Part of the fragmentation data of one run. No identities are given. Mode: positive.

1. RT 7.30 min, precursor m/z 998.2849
top at m/z 998.284.
mid at m/z 355.069	371.100	429.088	445.120	579.532	720.552	963.250.
low at m/z 221.085	223.060	266.999	281.049	297.082	341.019	415.035	503.108	519.145	741.206	810.582	810.613	995.079.

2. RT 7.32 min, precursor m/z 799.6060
top at m/z 184.073	788.612.
mid at m/z 185.077	627.527	751.531	789.614.
low at m/z 628.551	756.520	787.665	790.619.

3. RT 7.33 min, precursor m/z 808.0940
top at m/z 624.566	625.568	748.560	749.563.
mid at m/z 184.073	579.536	580.537	720.551	721.557	808.100.
low at m/z 146.982	185.077	602.590	788.612	806.052.

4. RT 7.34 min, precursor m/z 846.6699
top at m/z 788.616.
high at m/z 846.663.
mid at m/z 184.073.
low at m/z 807.636	808.636.

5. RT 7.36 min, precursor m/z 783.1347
top at m/z 184.073.
mid at m/z 185.076	642.566	780.557.
low at m/z 642.540	724.501	724.552	758.561.

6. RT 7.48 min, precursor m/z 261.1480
top at m/z 98.976	158.997.
high at m/z 140.003.
mid at m/z 54.990	99.979	119.088	159.037	159.999.

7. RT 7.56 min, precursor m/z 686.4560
top at m/z 391.283.
high at m/z 149.022	279.159.
mid at m/z 167.033	205.085	339.288	340.292	341.295	686.455.
low at m/z 113.134	261.149	296.184	312.240	386.275	408.312	651.524	668.494	669.536.

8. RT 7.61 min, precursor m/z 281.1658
top at m/z 149.023	150.027	151.028.
mid at m/z 206.090	207.093	281.168.
low at m/z 65.040	93.031	121.030	122.032	123.034	205.087	263.178.

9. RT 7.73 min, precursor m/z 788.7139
top at m/z 184.073.
high at m/z 185.075.
mid at m/z 125.000	770.662	786.161.
low at m/z 86.097.

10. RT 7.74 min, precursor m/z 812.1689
top at m/z 184.072	787.669	788.674	809.647	810.656.
high at m/z 752.584	753.557	812.167.
mid at m/z 607.564	626.582	628.593	629.561	653.602	750.581	751.579	776.593	777.590.
low at m/z 185.076	627.586	652.605	777.624	789.673.

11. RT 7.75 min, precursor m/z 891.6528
top at m/z 809.653	891.653.
mid at m/z 750.581.
low at m/z 262.055	626.587	776.595	790.628	804.578	804.618.

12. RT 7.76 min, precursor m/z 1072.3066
top at m/z 1072.304.
mid at m/z 355.073	371.098	429.094	445.117	809.664.
low at m/z 266.999	281.053	341.022	503.110	519.143	664.470	665.443	750.567	809.631	810.639	810.673	1021.279	1037.263	1037.293	1038.627	1068.895.

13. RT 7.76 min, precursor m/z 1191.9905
top at m/z 787.666	809.650.
high at m/z 788.673	1191.990.
mid at m/z 184.074	810.645.
low at m/z 626.589	750.549	750.580	751.593	809.713	810.684	810.718	813.656	813.693	835.644	835.680	835.693	1187.944.

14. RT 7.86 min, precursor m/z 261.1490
top at m/z 98.977	159.003.
high at m/z 85.103	99.975	140.008	160.003	244.160	244.181.
mid at m/z 59.062	99.982	140.000	159.026	201.033	220.063.

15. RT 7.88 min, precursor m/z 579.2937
top at m/z 301.140.
mid at m/z 579.293.

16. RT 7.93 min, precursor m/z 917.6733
top at m/z 917.671.
high at m/z 835.668.
low at m/z 184.073	576.496	652.606	766.644	766.663	776.582	776.619	797.568	806.649	816.723	821.555	832.642	832.669	835.619	835.717	855.651	855.697	857.517	857.547	914.672.

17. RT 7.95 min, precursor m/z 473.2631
top at m/z 473.261.
mid at m/z 59.063	413.271.

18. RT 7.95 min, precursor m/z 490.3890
top at m/z 100.114	490.383.
mid at m/z 83.086	432.384.
low at m/z 149.022	205.980.

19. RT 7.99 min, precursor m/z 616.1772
top at m/z 616.175.
mid at m/z 557.162.
low at m/z 498.144	498.158	551.324	575.469	599.500	614.224.

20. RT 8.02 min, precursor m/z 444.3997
top at m/z 185.116	427.379.
high at m/z 444.398.
mid at m/z 121.101	139.111	203.129	297.245	315.239	315.256.
low at m/z 59.064	88.113	97.099	102.130	157.117	166.131	185.138	222.907	227.186	297.211	301.146	409.315	427.297.

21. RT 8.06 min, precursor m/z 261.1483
top at m/z 98.974	140.000	159.992.
high at m/z 99.978	158.993.
mid at m/z 118.085	163.117	200.063	226.144.

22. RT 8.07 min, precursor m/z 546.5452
top at m/z 546.547.
high at m/z 151.095.
mid at m/z 89.060	529.371.
low at m/z 71.086	107.073	133.084	291.223	333.285	333.302	341.186	347.312	403.229	488.412	529.409.

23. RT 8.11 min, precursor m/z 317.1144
top at m/z 317.113.
mid at m/z 256.968	299.206.
low at m/z 57.075	59.066	86.061	88.109	128.950	132.070	168.933	258.260	299.166	299.187	300.246	300.262.

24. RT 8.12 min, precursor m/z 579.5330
top at m/z 301.141.
high at m/z 579.532.
low at m/z 302.144.

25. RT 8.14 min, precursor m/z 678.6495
top at m/z 678.649.
mid at m/z 59.062	580.540.
low at m/z 88.109	88.118	133.085	184.074	247.204	262.248	291.238	370.339	566.358	602.592	617.190	618.170	619.181	643.540	661.432	661.482	661.557	661.649	661.679.

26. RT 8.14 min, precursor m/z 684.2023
top at m/z 684.201.
high at m/z 429.090.
mid at m/z 341.017	355.067.
low at m/z 147.064	207.031	221.083	267.000	281.050	295.105	400.987	475.003	489.045	651.151.

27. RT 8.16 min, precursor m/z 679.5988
top at m/z 59.062.
high at m/z 581.541	602.595.
mid at m/z 262.258	370.367	603.570	603.595	603.623	620.618	661.614	662.460	663.476.
low at m/z 551.320.

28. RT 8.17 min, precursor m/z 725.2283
top at m/z 643.526.
high at m/z 335.124	665.447.
mid at m/z 357.205	413.261	643.486	643.572	664.447	666.469.
low at m/z 59.061	665.478.

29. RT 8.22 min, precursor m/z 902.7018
top at m/z 815.696	902.691.
high at m/z 844.677.
mid at m/z 184.072.
low at m/z 719.580	719.619	820.644	820.674	837.681	842.628	843.597	843.631.

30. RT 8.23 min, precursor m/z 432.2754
top at m/z 415.221	415.264	432.278.
high at m/z 107.091	119.083	135.076	397.308	415.247.
mid at m/z 88.113	119.091	133.091	135.084	154.111	397.332	397.358	415.183.
low at m/z 89.059	177.108.

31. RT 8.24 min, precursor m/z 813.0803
top at m/z 184.072	671.626.
high at m/z 650.643	670.630	671.601	672.647.
mid at m/z 282.293	360.320	632.636	632.660	633.642	650.670	651.644	670.601	672.601	779.597	787.612.
low at m/z 166.061	185.065	185.078	632.614	778.606.

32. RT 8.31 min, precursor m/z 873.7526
top at m/z 815.697.
mid at m/z 184.073	786.602.
low at m/z 813.540.

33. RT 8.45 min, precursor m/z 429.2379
top at m/z 165.091	429.242.
high at m/z 163.110	205.123.
mid at m/z 149.093	175.111	177.092	187.110	191.104	201.126	215.141	219.138	233.155	289.221	303.233	317.246	401.341	411.360.
low at m/z 173.127	189.127	203.143	383.324.

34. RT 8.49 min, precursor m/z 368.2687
top at m/z 88.113	368.264.
high at m/z 89.116.
mid at m/z 90.116	266.980	323.313.
low at m/z 88.081	90.092	101.068	102.092	164.952	199.960	280.090	302.147	323.295.

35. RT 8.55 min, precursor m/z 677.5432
top at m/z 579.534	617.182	677.543.
mid at m/z 616.178.
low at m/z 253.249	407.251	558.171	618.169	618.195.

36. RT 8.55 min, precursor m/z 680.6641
top at m/z 680.665.
high at m/z 663.451.
mid at m/z 59.063	551.327	607.389.
low at m/z 264.269	369.352	439.202	495.266	604.602	622.615	662.636	678.494.

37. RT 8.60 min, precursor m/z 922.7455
top at m/z 644.593	922.748.
low at m/z 301.142	642.521	644.293	835.603	862.480	862.573	862.600.

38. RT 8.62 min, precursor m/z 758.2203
top at m/z 758.221.
mid at m/z 184.073	281.050	341.018	429.088	503.107.
low at m/z 147.064	207.031	221.083	295.099	326.966	355.069	415.035.

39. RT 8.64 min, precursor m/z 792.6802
top at m/z 792.676.
high at m/z 310.311	385.272.
mid at m/z 88.112	493.388	607.560.
low at m/z 184.071	308.291	311.309	491.374	495.386	519.413	577.515	603.528	603.548	641.554	651.530	651.670	757.627	774.534	775.493	775.616.

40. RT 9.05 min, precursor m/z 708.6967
top at m/z 708.696.
mid at m/z 59.063	593.514.
low at m/z 88.112	317.105	339.288	368.350	369.351	370.354	371.370	385.351	386.347	429.252	430.243	547.483	593.556	631.563	632.628	647.459	663.448	691.505	691.603.

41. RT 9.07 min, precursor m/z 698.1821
top at m/z 638.159	698.174.
high at m/z 594.167.
mid at m/z 369.349	370.354	371.359	521.134	656.175.
low at m/z 135.117	294.212	311.209	367.328	383.328	498.143	583.562	585.201	663.581	680.570	680.674	681.511	681.576.

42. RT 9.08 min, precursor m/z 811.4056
top at m/z 811.404.
high at m/z 709.380.
mid at m/z 184.072.
low at m/z 185.077	387.288	794.567.

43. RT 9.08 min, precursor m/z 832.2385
top at m/z 832.240.
mid at m/z 355.069.
low at m/z 147.063	184.073	207.033	221.084	267.003	281.051	295.104	341.017	415.035	429.089	489.052	503.106	577.127	649.521	773.500	773.541	815.210	829.589.

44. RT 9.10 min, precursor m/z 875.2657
top at m/z 875.265.
high at m/z 184.072.
mid at m/z 788.612.
low at m/z 59.063	185.077	715.482	787.592	787.624	815.332	872.936.

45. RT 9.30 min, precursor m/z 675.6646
top at m/z 640.626.
high at m/z 360.350.
mid at m/z 641.687	642.090	642.287	642.477	642.668	658.637	675.664.
low at m/z 281.283	359.346	638.589	641.919	642.883.

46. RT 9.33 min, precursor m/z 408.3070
top at m/z 149.023	391.282.
mid at m/z 167.032	279.156.
low at m/z 57.073	71.086	113.132	261.147	390.044.

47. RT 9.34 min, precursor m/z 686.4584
top at m/z 391.284.
high at m/z 149.023	279.159.
mid at m/z 167.034	205.085	686.455.
low at m/z 113.132	261.148	296.189	390.037	408.311.

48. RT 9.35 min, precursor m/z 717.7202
top at m/z 59.063.
high at m/z 640.622.
mid at m/z 60.064	60.083	184.073	360.349	403.235	616.186.

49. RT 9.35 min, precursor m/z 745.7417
top at m/z 745.735.
high at m/z 88.112.
low at m/z 59.063	88.077	369.359	370.356	384.371	641.618	679.607	680.619	685.642	685.676	687.534	687.558	687.582	743.361.

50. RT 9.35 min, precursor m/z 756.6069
top at m/z 756.605.
high at m/z 696.587.
mid at m/z 337.240.
low at m/z 184.075	355.259	360.357	397.296	416.310	636.529	697.576.

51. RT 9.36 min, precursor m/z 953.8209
top at m/z 640.628.
high at m/z 279.159	675.660.
mid at m/z 205.086.
low at m/z 149.025	296.187	360.353	658.635	658.658	846.547	906.659.

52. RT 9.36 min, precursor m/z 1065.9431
top at m/z 391.280	640.628	1065.949.
high at m/z 675.666	1048.864.
mid at m/z 149.021	658.640.
low at m/z 167.036	261.154	279.153	282.280	310.309	390.044	392.294	408.311	641.561	641.596	680.614	680.644	704.383.

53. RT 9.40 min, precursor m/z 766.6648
top at m/z 766.665.
high at m/z 681.627.
mid at m/z 88.113	581.542.
low at m/z 102.129	107.966	184.072	291.231	369.350	579.539	580.517	580.553	617.147	619.169	625.504	665.637	704.615	707.500	731.589	749.495	749.527	749.707.

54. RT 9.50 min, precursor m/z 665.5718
top at m/z 370.354	665.577.
high at m/z 369.352	371.357.
mid at m/z 277.215	278.217	295.223	296.231	297.231	367.335.
low at m/z 179.142	221.223	257.230	258.234	279.218	497.264	553.345	609.383	630.530	647.558	648.541	648.687.

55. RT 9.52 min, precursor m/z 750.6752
top at m/z 750.675.
mid at m/z 88.113.
low at m/z 715.581	748.285.

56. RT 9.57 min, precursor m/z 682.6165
top at m/z 682.619.
high at m/z 367.335.
mid at m/z 369.354	385.345	647.577	665.460	665.585.
low at m/z 241.196	255.211	295.228	296.232	301.286	370.355	371.359	496.271	497.271	521.460	552.325	553.339	608.393	609.398	680.448.

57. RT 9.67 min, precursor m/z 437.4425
top at m/z 377.127	437.449.
high at m/z 88.112	261.044.
mid at m/z 160.992	217.055	235.065	378.132	395.131	396.097.
low at m/z 149.026	159.117	279.058	301.142	335.063	350.333	377.207	378.111	392.266	402.291	420.310	420.335.

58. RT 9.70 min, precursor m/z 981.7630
top at m/z 981.775.
mid at m/z 281.050	355.069	429.087	429.374	430.088	431.090	503.112	504.106	921.691.
low at m/z 59.063	221.085	282.051	283.048	341.018	343.013	356.071	357.066	415.040	505.109	923.697	965.246.

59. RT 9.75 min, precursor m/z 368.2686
top at m/z 88.112	89.115	368.268.
mid at m/z 90.119	266.978.
low at m/z 88.074	102.092	164.950	199.963	302.139	322.324	323.314	351.225	351.253.

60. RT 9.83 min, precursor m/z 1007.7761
top at m/z 1007.779.
high at m/z 947.709.
mid at m/z 949.721	990.849.
low at m/z 59.062	645.478	661.471	667.470	905.644	922.699	925.723	925.761	947.582	948.712	963.695	1004.403	1004.530.

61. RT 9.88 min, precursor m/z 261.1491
top at m/z 98.973	140.004	158.996.
high at m/z 82.075	99.978	116.991	141.010	152.101	159.036	160.002	201.057	219.004	226.144	242.975.
mid at m/z 140.993	160.018	160.031.

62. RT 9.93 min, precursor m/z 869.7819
top at m/z 572.475	574.491	575.503	576.507	596.476	852.716.
high at m/z 571.469	573.487	595.469	598.489.
mid at m/z 259.204	261.221	313.273	337.272	547.471	548.477	570.459	597.488	600.510	834.712	866.965.
low at m/z 241.195.

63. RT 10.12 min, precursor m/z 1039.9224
top at m/z 1039.912.
mid at m/z 184.071	875.710.
low at m/z 59.063	573.494	575.496	755.644	876.711	901.688	927.762	979.646	979.694	979.738	986.739	986.764	1004.737	1004.777	1022.687	1022.787	1022.833.

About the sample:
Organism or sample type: Mus musculus
This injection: time: 16 weeks of age; strain: C57BL/6; treatment: high-fat diet plus streptozotocin; material: plasma
Study: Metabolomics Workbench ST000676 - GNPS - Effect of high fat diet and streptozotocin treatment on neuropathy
